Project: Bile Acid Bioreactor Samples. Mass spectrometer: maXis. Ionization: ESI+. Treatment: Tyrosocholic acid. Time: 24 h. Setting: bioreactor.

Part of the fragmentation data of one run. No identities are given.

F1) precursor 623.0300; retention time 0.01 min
269.9366:38 287.9484:41 289.9419:54 329.9577:46 331.9543:113 333.9518:36 351.9614:71 352.9457:37 353.9555:46 373.9628:43 393.9724:166 413.9778:122 415.9739:130 455.9870:195 457.9860:64 475.9933:211 477.9899:409 478.9882:55 540.0055:999 541.0088:112 558.0175:311 623.0324:914

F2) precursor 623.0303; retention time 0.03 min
125.9911:44 289.9427:40 290.9261:40 331.9533:112 349.9655:37 351.9598:77 352.9419:35 393.9716:182 413.9749:95 415.9742:118 455.9872:143 457.9832:55 475.9926:194 477.9877:387 478.9890:38 540.0067:918 541.0079:134 558.0173:263 559.0202:45 623.0314:999

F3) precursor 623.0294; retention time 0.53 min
269.9377:46 289.9423:47 291.9402:39 331.9546:100 351.9591:77 353.9562:44 393.9706:184 395.9688:42 413.9767:146 415.9734:135 455.9868:195 457.9831:68 475.9944:220 477.9904:404 540.0071:992 541.0101:101 558.0159:367 559.0198:38 623.0322:999

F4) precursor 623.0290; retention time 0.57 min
289.9447:44 331.9539:103 351.9596:59 353.9554:43 393.9711:179 395.9670:43 413.9759:115 415.9716:117 455.9867:151 457.9854:50 475.9935:197 477.9884:309 478.9886:49 540.0065:889 541.0091:93 558.0156:279 623.0314:999

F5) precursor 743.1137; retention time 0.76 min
105.0704:195 122.0965:145 540.0174:22 622.0280:999 623.0280:142 624.0439:25

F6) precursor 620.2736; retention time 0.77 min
125.9909:27 197.1287:25 247.9338:24 259.0923:25 269.9394:26 287.9501:25 289.9434:38 290.9280:34 331.9518:68 349.9652:24 351.9594:48 353.9563:40 354.9432:25 373.9648:29 391.9734:40 393.9714:170 395.9610:31 411.9844:27 413.9752:135 415.9719:103 455.9902:158 457.9834:44 475.9924:152 477.9900:346 540.0068:999 541.0116:89 558.0157:338 559.0206:36

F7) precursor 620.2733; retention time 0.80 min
168.0008:25 188.0122:25 197.1280:36 231.1024:41 241.0833:24 248.9793:25 259.0942:63 287.9488:28 289.9450:51 291.9423:26 311.9519:37 331.9534:64 349.9626:32 351.9616:55 371.9660:29 393.9700:186 395.9660:24 413.9749:107 415.9729:140 455.9886:167 457.9838:52 475.9908:208 477.9900:341 478.9938:44 494.0015:29 540.0057:999 541.0092:107 558.0160:342

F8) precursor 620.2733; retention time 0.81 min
125.9911:32 197.1254:36 213.0848:29 241.0816:31 259.0934:56 269.9363:28 277.0999:27 289.9403:44 291.9386:47 326.1732:33 329.9587:38 331.9522:73 333.9497:41 351.9563:56 353.9565:39 373.9653:29 393.9697:163 413.9773:125 415.9731:145 455.9863:178 457.9848:62 475.9925:170 477.9888:342 478.9828:34 540.0056:999 541.0046:100 558.0164:242 559.0244:36

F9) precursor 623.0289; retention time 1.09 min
269.9365:35 289.9445:58 290.9263:44 331.9548:87 351.9617:64 353.9547:47 393.9700:162 395.9657:38 413.9758:118 415.9742:107 455.9877:182 457.9835:59 475.9944:208 477.9902:351 478.9912:48 540.0063:999 541.0121:94 558.0172:280 602.0197:35 623.0327:893

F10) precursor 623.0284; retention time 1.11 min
287.9453:36 289.9450:37 290.9287:43 331.9533:88 351.9616:59 353.9552:45 373.9634:38 393.9704:206 395.9678:37 413.9754:127 415.9742:122 455.9894:179 457.9817:45 475.9944:173 477.9895:346 478.9940:40 540.0062:971 541.0079:104 558.0164:334 559.0198:34 623.0317:999

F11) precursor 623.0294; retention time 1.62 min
125.9912:36 289.9442:50 291.9393:45 329.9590:38 331.9532:85 333.9490:41 351.9600:72 353.9556:54 393.9707:193 413.9799:104 415.9718:123 455.9878:188 457.9843:71 475.9934:188 477.9894:319 478.9895:42 540.0060:969 541.0077:111 558.0165:286 623.0325:999

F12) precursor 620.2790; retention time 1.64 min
125.9943:32 245.9377:22 289.9469:34 290.0089:22 290.9289:27 311.9522:25 329.9578:40 331.9536:69 351.9644:50 352.9471:27 353.9572:51 371.9668:25 393.9716:195 395.9630:30 411.9779:24 413.9770:124 415.9727:128 416.9576:35 455.9857:164 457.9852:64 475.9928:173 477.9911:356 478.9869:44 494.0098:22 540.0054:999 541.0129:99 558.0166:359 559.0153:42

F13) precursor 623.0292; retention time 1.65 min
289.9449:39 331.9535:76 351.9597:81 353.9547:59 393.9702:216 413.9768:134 415.9722:138 455.9872:151 457.9835:55 475.9947:203 477.9894:372 540.0067:922 541.0085:109 558.0179:319 559.0203:39 623.0314:999

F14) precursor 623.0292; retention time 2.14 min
289.9413:42 331.9548:101 351.9619:75 393.9715:155 395.9675:51 413.9753:99 415.9741:96 455.9869:187 457.9835:52 475.9925:216 477.9897:327 478.9918:57 540.0065:899 541.0078:127 558.0173:292 559.0187:38 623.0319:999

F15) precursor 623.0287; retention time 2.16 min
269.9351:36 274.9343:45 289.9461:60 291.9382:38 309.9512:39 329.9588:35 331.9548:103 351.9597:74 353.9569:48 373.9641:41 393.9713:190 395.9686:47 413.9770:102 415.9727:130 455.9878:167 457.9854:59 475.9948:193 477.9885:396 478.9916:38 540.0061:999 541.0118:122 558.0176:318 623.0306:968

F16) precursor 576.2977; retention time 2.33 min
101.0697:65 120.0805:143 126.0548:105 147.0752:86 155.0939:98 195.1134:138 213.1242:104 214.1325:103 217.1201:517 226.1191:122 227.1038:73 229.1194:87 235.1197:178 244.1291:101 245.0793:110 245.1305:303 246.1282:83 249.0993:130 266.1194:258 296.1618:63 314.1700:999 315.1761:229 331.1584:300 350.2042:187 363.1793:89 428.2152:482 500.2336:84 573.3103:205

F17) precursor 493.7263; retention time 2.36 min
84.0444:37 101.0690:32 102.0528:36 113.1081:29 129.0634:28 130.0483:38 133.0626:34 155.0804:208 156.0780:30 189.0866:36 198.0914:29 207.1166:30 212.1036:39 213.0858:105 229.1564:346 230.1141:999 230.1582:67 240.1027:40 240.1686:56 241.0791:34 243.1077:35 244.0862:30 258.1126:32 259.1154:31 341.2300:37 355.1378:46 371.1682:50 372.1623:30

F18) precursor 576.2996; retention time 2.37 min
110.0724:37 155.0935:23 183.1498:37 195.1142:22 217.1183:235 235.1198:50 245.1275:40 249.0961:34 266.1258:145 267.1273:33 296.1581:27 314.1714:999 315.1739:195 316.1741:28 331.1593:35 350.2056:21 363.1776:91 364.1780:35 419.7204:42 428.2108:54 500.2351:26 524.3080:23 545.3144:22 573.3143:75 574.3237:23 576.2971:89

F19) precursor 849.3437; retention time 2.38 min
215.1419:77 229.1547:999 230.1517:72 243.1465:52 245.0755:135 262.1013:287 263.0949:45 314.1703:66 346.1234:68 353.1732:46 358.1609:99 374.1297:61 375.1868:156 457.1581:53 475.1715:125 515.2068:46 560.2731:76 561.2526:57 569.2499:47 570.2468:82 588.2512:208 589.2507:48 590.2496:47 605.2788:78 606.2731:78 636.7209:47 831.3249:60 849.3549:232

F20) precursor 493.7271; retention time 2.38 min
116.0740:38 129.0650:35 139.0469:28 147.0789:47 155.0812:324 181.0910:30 209.0918:30 212.1051:29 216.0988:40 217.1196:31 226.0826:34 229.1539:420 230.1135:999 230.1572:80 240.0975:98 240.1704:56 241.0790:56 243.1109:39 244.1018:37 247.1113:32 258.1064:40 337.1216:41 338.0858:35 340.1964:28 369.1581:34 372.1582:45 373.1537:30 467.1429:30

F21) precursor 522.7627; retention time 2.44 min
86.0966:117 129.1008:63 131.1168:87 148.0608:288 157.0968:108 185.0927:348 208.0988:71 217.0843:83 217.1186:56 225.1226:108 235.0928:301 236.1004:55 240.1364:131 242.1501:261 243.1569:57 244.1285:50 245.0771:55 314.1334:218 332.1440:999 333.1496:204 355.1614:70 373.1669:96 444.2461:80 472.2419:345 473.2458:64 484.2019:62 499.2904:53 522.7621:63

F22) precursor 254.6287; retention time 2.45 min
84.0456:49 84.0820:44 86.0934:47 110.0718:629 120.0846:39 129.1047:62 135.0301:38 135.0675:42 142.0709:39 147.0682:47 150.0521:42 153.0395:45 153.0634:38 158.1286:41 164.0532:113 164.0817:50 165.0602:154 166.0670:55 175.1227:45 186.1215:39 192.0825:40 209.1032:41 210.0576:999 211.0633:115 212.0491:132 227.1122:120 228.1164:47 234.1236:55

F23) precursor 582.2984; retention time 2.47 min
101.0658:58 147.0732:175 173.1252:90 183.1040:60 187.0409:60 213.1175:55 215.1349:88 217.1176:347 218.1162:80 227.1162:87 230.1090:94 244.1350:212 245.1193:60 261.0905:59 262.0956:74 314.1712:999 315.1756:148 317.1408:98 318.1301:105 322.1777:73 351.1387:82 384.1111:69 495.2453:62 512.2337:65 538.2932:62 579.3202:122 580.2761:138 582.3002:228

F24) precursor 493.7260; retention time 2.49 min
129.0660:80 132.1007:39 133.0595:37 147.0756:49 155.0853:79 181.0992:71 183.1495:75 195.0780:55 198.0908:44 209.0938:41 213.0846:56 229.1547:999 230.1137:461 230.1602:94 240.0975:131 240.1717:37 241.0795:99 243.1093:105 244.0912:124 258.1089:117 309.1217:37 354.1416:54 355.1254:68 372.1478:83 373.1405:54 466.1603:46 482.1987:47 483.1757:64

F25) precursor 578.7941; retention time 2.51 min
155.0983:43 195.1086:37 203.1084:42 215.1392:41 217.1186:999 218.1223:160 226.1198:44 229.1548:86 235.1178:84 245.1275:81 266.1276:83 314.1708:415 315.1755:109 330.1994:42 331.1631:63 332.1657:60 350.1418:54 350.2073:44 354.1756:73 363.1684:66 376.1856:47 429.2184:60 430.2171:42 575.3077:40 576.2788:61 576.8004:57 577.2609:38 578.8027:140

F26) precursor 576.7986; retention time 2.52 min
129.1000:54 217.1201:999 218.1221:99 227.1178:45 229.1578:42 235.1189:68 243.1435:41 245.1298:266 246.1319:77 249.0918:40 266.1250:70 296.1589:42 314.1721:528 315.1779:48 331.1653:228 332.1606:66 350.1377:101 354.1783:80 358.1628:40 363.1815:58 375.1609:43 397.1898:58 428.2132:279 429.2091:72 470.2478:48 490.2740:50 573.3076:57 575.2816:370

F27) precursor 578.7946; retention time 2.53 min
101.0683:21 110.0736:28 116.0721:25 129.1030:40 173.1300:20 199.1093:60 217.1183:999 218.1214:109 226.1203:65 227.1157:23 229.1607:27 231.0995:21 235.1145:29 245.1297:44 266.1248:48 308.1933:27 314.1722:230 315.1784:34 331.1671:27 350.1350:35 354.1746:32 363.1771:22 428.2102:90 429.2111:40 469.2064:42 575.2823:29 576.2781:54 578.7992:69

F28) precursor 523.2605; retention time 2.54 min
86.0946:59 110.0732:72 129.1021:83 133.0584:75 143.1175:51 195.1170:51 199.1086:118 209.0549:60 211.1450:134 213.1221:92 215.1361:52 217.1176:999 218.1197:132 227.1118:45 239.1168:55 240.1322:48 243.1055:69 244.0932:81 244.1280:110 245.0760:47 257.1120:43 259.1021:54 314.1702:723 315.1749:122 341.2218:49 358.1411:59 366.6930:44 463.2311:72

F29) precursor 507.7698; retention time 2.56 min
110.0695:73 116.0672:55 129.1027:65 133.0598:54 141.1014:64 147.1103:64 148.0597:56 173.0974:54 199.1071:87 211.1448:92 215.1396:97 217.1178:673 218.1220:66 226.1193:63 227.1104:98 244.1669:208 246.1186:64 266.1237:253 296.1639:53 314.1711:999 315.1742:150 318.1519:52 363.1756:186 446.2169:64 473.2197:70 474.2149:182 476.2617:106 491.2388:113

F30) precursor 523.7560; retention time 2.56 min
86.0952:45 110.0685:42 129.0681:37 133.0574:61 147.0741:50 183.1508:79 187.1104:39 199.1097:40 211.1466:100 213.1261:83 217.1174:999 218.1217:117 235.1092:39 239.1432:38 243.1050:59 244.0905:60 244.1304:79 245.0828:42 245.1125:61 263.1371:43 308.1930:46 314.1723:808 315.1718:176 316.1661:37 374.1883:57 427.2541:38 463.2342:39 490.2899:37

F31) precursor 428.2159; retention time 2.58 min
101.0714:407 110.0726:546 155.0935:332 166.0603:275 183.1494:756 195.1158:145 199.1074:442 207.1262:152 211.1432:298 215.1381:153 217.1198:988 218.1191:185 227.1033:137 235.1200:310 241.1122:256 252.0769:208 266.1254:556 269.1039:999 296.1628:401 302.1446:213 314.1698:327 345.1663:154 363.1785:397 364.1778:150 380.1695:252 391.1686:221 397.1648:539 398.1694:186

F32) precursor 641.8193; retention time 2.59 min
84.0455:30 101.0723:32 110.0747:29 195.1099:29 201.1227:25 203.0665:30 217.1194:329 235.1197:41 239.1430:26 241.0823:38 269.1045:192 296.1527:27 314.1712:999 315.1723:145 316.1789:34 332.1417:53 339.2037:38 363.1761:45 364.1782:28 397.1645:113 426.2045:28 524.3034:44 533.7604:34 573.3124:77 638.3095:44 639.2995:25 640.2814:52 641.8256:114

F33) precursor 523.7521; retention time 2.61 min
86.0952:30 102.0561:30 110.0705:28 133.0610:52 147.0805:28 195.1133:34 197.1615:28 198.0854:34 199.1072:74 201.1228:60 211.1454:45 213.1239:46 216.0997:43 217.1186:999 218.1231:106 219.1243:44 227.0618:27 229.1191:32 244.0938:91 244.1307:46 245.1145:166 314.1696:344 315.1750:34 341.2180:27 358.1597:31 474.2113:30 487.2096:30 490.2871:45

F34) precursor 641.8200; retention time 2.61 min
121.0767:31 147.0748:32 185.0869:34 187.1102:55 199.1030:42 213.1232:55 217.1195:282 230.1141:46 235.1199:44 244.1312:112 269.1026:45 270.1103:38 296.1600:40 300.1430:30 314.1715:999 315.1736:135 327.1705:50 341.1730:34 345.1664:34 363.1767:84 397.1640:77 485.2364:30 573.3052:62 613.7531:28 632.7776:28 640.2692:37 640.3185:66 641.8252:83

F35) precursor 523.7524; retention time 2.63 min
86.0960:40 129.1028:53 133.0600:113 183.1138:25 198.0857:26 199.1097:90 201.1236:110 202.1269:43 203.1030:30 211.1449:34 215.1430:28 217.1187:999 218.1222:132 226.1199:28 227.1047:27 229.1178:126 231.1008:35 244.0947:100 244.1280:85 245.1142:276 246.1168:25 259.0907:35 314.1720:156 358.1563:27 443.2151:33 474.2141:50 490.2907:37 521.2770:31

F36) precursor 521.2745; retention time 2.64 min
86.0960:51 102.0546:42 129.0650:29 129.1033:78 133.0595:91 198.0882:41 199.1125:66 201.1239:276 203.0997:33 217.1187:999 218.1251:110 226.1160:32 227.1016:29 229.1175:170 244.0921:84 244.1303:58 245.1133:394 246.1185:89 259.0963:50 314.1706:121 330.2037:33 355.1951:37 358.1573:46 399.1868:41 443.2066:49 472.2695:33 487.2096:35 490.2838:74

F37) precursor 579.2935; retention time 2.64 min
130.0487:88 131.0509:80 155.0903:119 199.1057:131 213.1253:78 217.1178:999 218.1172:88 227.1239:139 230.1108:93 235.1162:181 259.0995:80 266.1224:175 314.1715:931 315.1708:232 316.1779:110 330.1964:81 332.1570:133 333.1560:79 339.1925:83 363.1792:156 429.2204:137 445.2064:79 461.2095:90 471.2502:109 550.2690:136 573.3085:100 576.2877:84 577.2609:127

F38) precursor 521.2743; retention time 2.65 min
84.0814:31 86.0971:28 116.0701:47 129.1032:143 133.0611:83 171.1118:35 199.1059:98 201.1245:325 202.1276:36 216.0943:29 217.1177:999 218.1223:126 226.1180:34 229.1201:315 230.1205:55 231.0972:57 242.1833:54 244.0922:88 244.1325:71 245.1133:472 246.1136:79 259.0920:32 314.1738:40 355.1595:25 358.1547:68 443.2117:106 487.2132:27 490.2854:37

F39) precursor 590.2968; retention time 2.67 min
183.1481:182 191.1269:99 203.1014:111 211.1426:350 213.1262:115 213.1520:77 215.1379:105 217.1167:261 230.1164:198 234.1114:90 235.1187:79 243.1355:396 244.1286:275 245.1320:101 247.0789:77 259.0923:111 294.1201:118 296.1631:90 302.1412:81 314.1703:999 315.1750:128 328.1494:105 341.1817:116 343.1974:363 344.1275:154 344.2040:140 372.1711:170 413.1620:80

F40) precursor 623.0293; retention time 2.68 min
269.9359:44 331.9560:100 351.9604:48 393.9706:143 413.9769:101 415.9721:133 455.9881:144 475.9947:172 477.9893:337 478.9897:75 540.0059:871 541.0101:81 558.0165:228 623.0306:999

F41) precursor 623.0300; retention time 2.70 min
125.9901:35 185.0925:41 274.9355:35 289.9440:41 329.9529:54 331.9525:96 351.9608:53 353.9534:41 393.9719:129 395.9663:36 413.9755:91 415.9742:132 437.2042:35 455.9864:139 475.9930:205 477.9903:337 478.9933:42 540.0063:864 541.0071:106 558.0154:261 623.0325:999

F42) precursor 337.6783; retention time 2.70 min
84.0467:42 102.0579:43 110.0727:83 116.0889:45 129.1032:36 130.0529:128 136.0758:360 136.1176:40 143.1175:566 144.1156:37 147.0763:659 155.0815:38 169.1342:44 170.1018:49 182.0765:40 186.1253:37 192.1113:49 196.0980:40 206.0723:42 217.1279:38 227.1011:198 233.1280:504 234.1302:146 240.1637:38 244.1301:999 245.1325:206 261.1242:77 262.1049:49

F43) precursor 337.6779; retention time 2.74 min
84.0434:54 101.0711:29 107.0501:29 110.0690:30 115.0861:69 130.0494:414 131.0525:21 136.0760:270 137.0789:40 141.1026:20 143.1176:661 144.1192:50 147.0765:793 148.0797:44 155.0806:21 169.0978:37 171.1132:101 197.1288:25 198.1254:21 226.1197:21 227.1031:223 233.1285:599 234.1308:85 244.1296:999 245.1323:140 261.1221:135 262.1256:32 268.1679:30

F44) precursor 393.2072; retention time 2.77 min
84.0443:6 86.0956:10 110.0708:23 120.0798:58 129.0994:6 130.0487:10 130.0886:8 146.0295:8 148.0592:8 154.0455:7 156.0744:10 181.0976:14 189.0863:23 189.1343:7 199.1066:11 209.0914:7 217.1312:6 226.1656:6 239.1185:6 245.1140:135 246.1087:8 249.1361:11 250.1403:6 266.1332:7 267.1121:8 279.1351:6 363.1762:9 393.2096:999

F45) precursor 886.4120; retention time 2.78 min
116.0717:109 120.0784:37 136.0748:45 216.1028:41 228.1361:41 229.1221:52 244.1293:187 247.0786:44 263.1399:999 264.1429:86 268.1743:44 296.1292:41 314.1317:45 324.1606:129 340.1888:41 437.1985:41 437.2427:121 504.2349:79 525.2708:55 551.2856:52 573.2856:60 607.3135:49 653.3185:135 670.3420:502 671.3405:257 672.3148:83 672.3561:72 886.4114:205

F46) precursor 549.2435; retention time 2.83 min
101.0716:29 147.0760:63 183.1513:75 197.1290:35 198.0918:21 211.1439:197 215.1397:47 227.1018:32 229.1550:407 230.1582:79 241.0822:51 244.0944:51 244.1302:999 258.1091:48 310.2129:59 316.1862:35 339.1972:21 343.1985:90 369.1400:79 372.1567:21 407.2646:25 440.2509:32 463.2584:31 475.2569:22 483.1841:26 484.1723:24 493.2638:23 501.1983:38

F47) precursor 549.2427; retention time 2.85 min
101.0698:22 147.0762:83 183.1484:95 195.0774:29 211.1432:198 213.0897:26 215.1384:102 227.1000:35 229.1550:520 230.1559:46 241.0837:83 244.0928:37 244.1299:999 245.0754:26 258.1077:24 261.1251:40 310.2144:28 315.1560:23 340.1329:31 341.1406:26 343.1977:71 369.1425:61 440.2508:37 463.2550:73 475.2542:34 483.1840:32 484.1705:40 493.2681:77

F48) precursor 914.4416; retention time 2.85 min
217.1190:150 244.1320:91 247.1435:58 314.1690:79 329.1845:43 330.1988:53 344.1794:137 411.2233:46 457.1993:45 546.2657:43 553.3308:44 554.3365:85 585.2501:169 585.3232:72 587.2608:69 670.3411:95 671.3536:59 673.3761:42 680.3371:88 681.3314:43 689.7993:48 698.3302:631 699.3394:257 700.3377:52 896.4354:58 912.3525:42 912.4845:46 914.4423:999

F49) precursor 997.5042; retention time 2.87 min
229.1527:14 230.1117:38 244.1339:14 259.1124:12 314.1683:101 329.1829:11 333.1472:13 364.1564:15 446.2247:30 474.2100:148 475.2129:30 490.2447:13 524.3042:46 525.3004:18 543.2726:26 604.2999:84 605.2947:22 652.3698:22 656.3396:13 656.3613:16 684.3477:330 685.3459:97 686.3507:35 781.4197:20 789.3929:14 790.4230:12 980.4836:15 997.5115:999

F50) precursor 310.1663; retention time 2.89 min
84.0806:108 104.0521:308 105.0557:27 106.0478:27 115.0881:31 116.0717:22 120.0808:274 121.0841:34 129.1021:261 130.0860:276 147.1132:600 148.1143:39 153.1042:22 181.0975:50 201.1089:20 209.1284:55 217.1334:430 218.1363:71 226.1544:164 227.1410:50 244.1651:999 245.1286:133 245.1674:140 246.1338:26 246.1710:33 300.1705:117 301.1758:26

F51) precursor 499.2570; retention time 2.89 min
126.0529:37 191.0811:59 195.1114:38 199.1071:68 213.1241:24 217.1178:856 218.1226:58 227.1045:20 266.1265:95 296.1591:89 297.1610:27 314.1711:999 315.1741:128 316.1783:24 318.1577:27 328.6776:45 329.1853:25 346.1507:151 347.1584:34 363.1779:147 364.1781:33 446.2137:151 447.2157:33 456.1947:27 474.2097:599 475.2137:122 476.2115:27 476.2616:42
